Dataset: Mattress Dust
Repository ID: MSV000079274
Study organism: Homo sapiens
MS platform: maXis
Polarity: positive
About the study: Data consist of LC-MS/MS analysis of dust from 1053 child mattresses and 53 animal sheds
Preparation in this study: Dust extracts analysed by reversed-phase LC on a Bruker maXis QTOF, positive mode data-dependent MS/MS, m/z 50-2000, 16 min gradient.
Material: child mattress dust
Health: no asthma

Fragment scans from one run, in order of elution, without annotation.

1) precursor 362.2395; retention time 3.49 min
strong (>30%): 362.2385

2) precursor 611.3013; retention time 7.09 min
strong (>30%): 611.3014
medium (5-30%): 343.1310 344.1271
weak (<5%): 142.9380 311.1234 397.1836

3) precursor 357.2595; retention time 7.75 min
strong (>30%): 357.2573
medium (5-30%): 130.0465 282.2768
weak (<5%): 148.0620

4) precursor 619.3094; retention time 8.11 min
strong (>30%): 619.3079
medium (5-30%): 499.3600
weak (<5%): 239.0893 500.3596

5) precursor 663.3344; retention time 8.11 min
strong (>30%): 663.3345
weak (<5%): 142.9401 543.3870 544.3781 563.3963 661.3882

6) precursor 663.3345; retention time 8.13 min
strong (>30%): 663.3348
medium (5-30%): 543.3862
weak (<5%): 133.0841 544.3834 545.3900 561.4090 583.3806

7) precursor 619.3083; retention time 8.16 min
strong (>30%): 619.3088
medium (5-30%): 499.3589 500.3670 617.3608
weak (<5%): 133.0880 177.1089 239.0840 501.3761 539.3592

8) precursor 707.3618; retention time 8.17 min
strong (>30%): 707.3628
medium (5-30%): 606.4193
weak (<5%): 587.4008 605.4268 607.4272

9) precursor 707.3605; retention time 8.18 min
strong (>30%): 707.3599
medium (5-30%): 587.4166 605.4243 607.4266

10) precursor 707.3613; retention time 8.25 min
strong (>30%): 707.3617
weak (<5%): 133.0876 587.4135 705.4173

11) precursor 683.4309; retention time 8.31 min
strong (>30%): 683.4324
weak (<5%): 606.4188

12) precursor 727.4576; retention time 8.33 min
strong (>30%): 727.4589

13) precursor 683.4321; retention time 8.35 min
strong (>30%): 683.4332

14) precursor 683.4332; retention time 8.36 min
strong (>30%): 683.4327
weak (<5%): 682.4041

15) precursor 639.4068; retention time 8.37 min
strong (>30%): 639.4076
weak (<5%): 553.2978

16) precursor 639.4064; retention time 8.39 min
strong (>30%): 639.4059
weak (<5%): 638.3901

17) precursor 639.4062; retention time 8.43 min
strong (>30%): 639.4065
weak (<5%): 638.3903

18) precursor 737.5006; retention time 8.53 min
strong (>30%): 737.5012

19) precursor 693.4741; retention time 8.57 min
strong (>30%): 693.4735

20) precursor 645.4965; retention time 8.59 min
strong (>30%): 133.0859 169.1944 177.1123
medium (5-30%): 117.0917 213.2217 221.1340 258.2483 265.1654 301.2723 627.4694

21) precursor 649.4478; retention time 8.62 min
strong (>30%): 649.4492

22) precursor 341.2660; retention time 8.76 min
strong (>30%): 341.2652
weak (<5%): 106.0884

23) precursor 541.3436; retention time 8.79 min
strong (>30%): 541.3441
medium (5-30%): 133.0834 144.0739 166.0894 188.1042 215.1272 283.2607
weak (<5%): 289.1636

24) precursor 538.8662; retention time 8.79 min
strong (>30%): 133.0853 144.0762 177.1123 188.1065 215.1252 283.2626 333.1894

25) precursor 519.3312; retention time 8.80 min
strong (>30%): 517.3693 519.3301
medium (5-30%): 144.0774 166.0874 177.1097
weak (<5%): 133.0854 221.1413 333.1826 413.1398 516.3265 516.8282

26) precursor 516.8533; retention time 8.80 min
strong (>30%): 133.0863 144.0744 166.0874 177.1123 188.1009 311.2925 377.2105 430.3879
medium (5-30%): 289.1574 312.2925 333.1893 375.1983 415.1448 431.3918

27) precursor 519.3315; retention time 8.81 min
strong (>30%): 519.3297
medium (5-30%): 133.0858 144.0754 517.3683
weak (<5%): 160.9728 166.0913 333.1887 359.2092 377.2049 419.2286

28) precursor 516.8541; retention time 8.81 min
strong (>30%): 133.0842 166.0905 177.1121 289.1663 311.2915 377.2131
medium (5-30%): 144.0769 399.2764

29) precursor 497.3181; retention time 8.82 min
strong (>30%): 497.3191
medium (5-30%): 133.0868 144.0777 177.1094 494.8076
weak (<5%): 166.0878 188.0988 221.1383 289.1594 333.1891 334.1873 377.2117 481.2654

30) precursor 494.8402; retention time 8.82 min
strong (>30%): 133.0858 144.0761 166.0891 177.1106 221.1407 289.1603 333.1870 377.2091 419.2191 443.3016
medium (5-30%): 376.2120 399.2674 427.2072

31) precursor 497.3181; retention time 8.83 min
strong (>30%): 497.3157
medium (5-30%): 133.0871 144.0778
weak (<5%): 177.1089 289.1615 333.1885 375.2007 377.2137 427.2050 494.8026 495.3369

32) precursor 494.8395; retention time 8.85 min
strong (>30%): 102.0710 133.0853 144.0752 166.0895 177.1120 333.1921 377.2083 427.2105 481.2693
medium (5-30%): 375.1967 419.2250

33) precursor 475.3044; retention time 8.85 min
strong (>30%): 473.3411 475.3046
medium (5-30%): 133.0839 144.0752 177.1092 221.1355 289.1619 311.2943 331.1842 333.1873 377.2093 438.2379 472.8008
weak (<5%): 188.1045 282.2796 375.2097 413.2841 421.2366

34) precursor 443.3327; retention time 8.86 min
strong (>30%): 443.3331
medium (5-30%): 309.2761 310.2840

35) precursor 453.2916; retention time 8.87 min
strong (>30%): 453.2909
medium (5-30%): 177.1107 333.1893 450.2868

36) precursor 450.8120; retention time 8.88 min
strong (>30%): 133.0855 144.0775 166.0868 177.1113 178.1095 333.1822 377.2115

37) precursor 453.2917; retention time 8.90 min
strong (>30%): 177.1115 453.2885
medium (5-30%): 133.0871 333.1860 377.2096 437.2318 450.2697

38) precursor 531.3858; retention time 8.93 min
strong (>30%): 531.3844
weak (<5%): 529.4062

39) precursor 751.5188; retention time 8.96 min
strong (>30%): 751.5169
weak (<5%): 133.0838

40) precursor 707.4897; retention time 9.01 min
strong (>30%): 707.4892

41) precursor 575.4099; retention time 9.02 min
strong (>30%): 575.4111

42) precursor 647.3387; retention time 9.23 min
strong (>30%): 647.3412

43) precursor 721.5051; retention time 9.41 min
strong (>30%): 721.5049
weak (<5%): 133.0882

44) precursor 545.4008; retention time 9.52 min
strong (>30%): 545.4006
weak (<5%): 311.2991

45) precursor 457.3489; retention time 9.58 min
strong (>30%): 457.3476
medium (5-30%): 339.3221
weak (<5%): 340.3310

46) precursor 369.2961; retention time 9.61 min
strong (>30%): 369.2960
medium (5-30%): 106.0862 311.2910
weak (<5%): 354.3322

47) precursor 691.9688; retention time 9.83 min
strong (>30%): 133.0843 144.0756 177.1123 188.1024 221.1397 309.1944 377.2175
medium (5-30%): 333.1875

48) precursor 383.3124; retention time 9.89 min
strong (>30%): 383.3116
medium (5-30%): 324.3622 338.3771 368.3890

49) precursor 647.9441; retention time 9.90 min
strong (>30%): 133.0839 144.0768 166.0866 177.1161 188.1025 210.1141 377.2152 646.3934

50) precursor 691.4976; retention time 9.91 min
strong (>30%): 691.4974
weak (<5%): 133.0835

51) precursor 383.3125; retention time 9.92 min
strong (>30%): 383.3126
medium (5-30%): 338.3794 350.3737 368.3874
weak (<5%): 369.3802

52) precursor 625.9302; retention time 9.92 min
strong (>30%): 117.0956 133.0869 144.0777 166.0898 177.1138 283.2623 284.2633 311.2958 333.1881 377.2134
medium (5-30%): 188.1032 421.2455

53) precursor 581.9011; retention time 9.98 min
strong (>30%): 131.0692 133.0859 144.0762 166.0878 177.1112 283.2621 333.1858 377.2130
medium (5-30%): 102.0704 188.0991 311.2922 368.3513

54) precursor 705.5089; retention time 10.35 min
strong (>30%): 705.5104
weak (<5%): 133.0864

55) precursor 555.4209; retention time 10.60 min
strong (>30%): 555.4198

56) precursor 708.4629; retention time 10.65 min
strong (>30%): 708.4633
medium (5-30%): 133.0838 166.0908 177.1121 178.1178 188.1013 333.1910
weak (<5%): 144.0762 210.1043

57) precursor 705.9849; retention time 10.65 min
strong (>30%): 133.0853 144.0778 166.0889 177.1116 188.1003 210.1137 221.1410 314.2424 333.1845 499.3593
medium (5-30%): 421.2374

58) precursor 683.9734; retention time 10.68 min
strong (>30%): 133.0857 144.0764 166.0892 177.1101 188.1024 210.1136 221.1387 377.2122 413.2907
medium (5-30%): 102.0716 134.0895 265.1656 333.1909 463.2536 613.3431

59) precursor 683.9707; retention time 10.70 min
strong (>30%): 133.0857 144.0767 177.1114 188.0999 421.2390
medium (5-30%): 166.0874 199.0927 210.1149 333.1890 377.2159 657.3574

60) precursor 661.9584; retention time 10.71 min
strong (>30%): 133.0845 144.0749 166.0881 177.1093 188.1030 210.1150 377.2174 500.3625 657.3717
medium (5-30%): 333.1809

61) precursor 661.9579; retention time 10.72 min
strong (>30%): 133.0860 144.0761 166.0898 177.1098 188.1004 221.1372 377.2122 421.2396
medium (5-30%): 141.1618 199.0897 333.1830 375.2023 378.2193 422.2337 499.3580 613.3491 639.3509 657.3588

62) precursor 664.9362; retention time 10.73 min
strong (>30%): 664.9363
medium (5-30%): 133.0862 144.0758 177.1122
weak (<5%): 117.0937 166.0883 188.1031 199.0911 333.1893 377.2081 421.2380 557.4185

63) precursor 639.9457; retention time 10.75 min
strong (>30%): 133.0861 144.0752 166.0903 177.1101 188.0997 221.1375 232.1271 377.2124 421.2396
medium (5-30%): 124.0820 134.0880 210.1176 254.1395 331.1705 333.1862 463.2603 501.3433 543.3912

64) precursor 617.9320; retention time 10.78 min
strong (>30%): 133.0866 144.0762 166.0918 177.1112 188.1006
medium (5-30%): 122.0634 155.0981 167.0890 221.1365 232.1246 265.1631 289.1656 333.1858 334.1857 377.2134 463.2524 569.3223 615.4401

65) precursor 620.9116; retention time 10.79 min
strong (>30%): 620.9119
medium (5-30%): 133.0843 144.0765 177.1120 377.2155
weak (<5%): 166.0868 178.1162 188.1012 210.1122 333.1836

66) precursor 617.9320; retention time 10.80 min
strong (>30%): 133.0848 144.0756 146.0921 166.0888 177.1115 188.1027 221.1364 377.2163 615.4462
medium (5-30%): 178.1079 210.1121 333.1738 421.2450 485.3197

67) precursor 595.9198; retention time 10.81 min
strong (>30%): 133.0853 144.0745 166.0909 177.1115 377.2120
medium (5-30%): 155.1006 175.0939 188.1015 221.1361 331.1748 419.2271 421.2436 525.2934

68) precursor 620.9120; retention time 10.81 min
strong (>30%): 620.9148
medium (5-30%): 133.0901 144.0749 166.0914 333.1834

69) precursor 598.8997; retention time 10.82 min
strong (>30%): 598.8997
medium (5-30%): 133.0876 144.0759 177.1118
weak (<5%): 134.0898 188.1010 221.1387 333.1861 377.2103 421.2415 481.2626

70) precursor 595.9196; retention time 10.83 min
strong (>30%): 133.0863 144.0751 166.0884 177.1115 188.1069 210.1153 221.1377 333.1835 377.2150
medium (5-30%): 117.0952 134.0863 199.1242 419.2295 421.2358 485.3424 529.3596

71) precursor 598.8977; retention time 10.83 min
strong (>30%): 598.8972
medium (5-30%): 133.0854 144.0765 166.0891 177.1100 188.0983 377.2104 421.2352

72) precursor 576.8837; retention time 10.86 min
strong (>30%): 576.8839
medium (5-30%): 133.0871 144.0753 166.0881 177.1105 421.2368

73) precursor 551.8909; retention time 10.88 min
strong (>30%): 133.0875 134.0916 144.0779 166.0893 177.1113 377.2067 421.2355 525.2862

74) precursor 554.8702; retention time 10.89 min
strong (>30%): 554.8703
medium (5-30%): 144.0757 177.1100 283.2643 377.2056 525.2910 553.3027

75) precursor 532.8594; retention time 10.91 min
strong (>30%): 532.8592
medium (5-30%): 133.0837 177.1125

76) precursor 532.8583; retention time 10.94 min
strong (>30%): 532.8555
medium (5-30%): 133.0846 177.1110 526.2753

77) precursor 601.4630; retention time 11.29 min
strong (>30%): 601.4636
weak (<5%): 601.3684
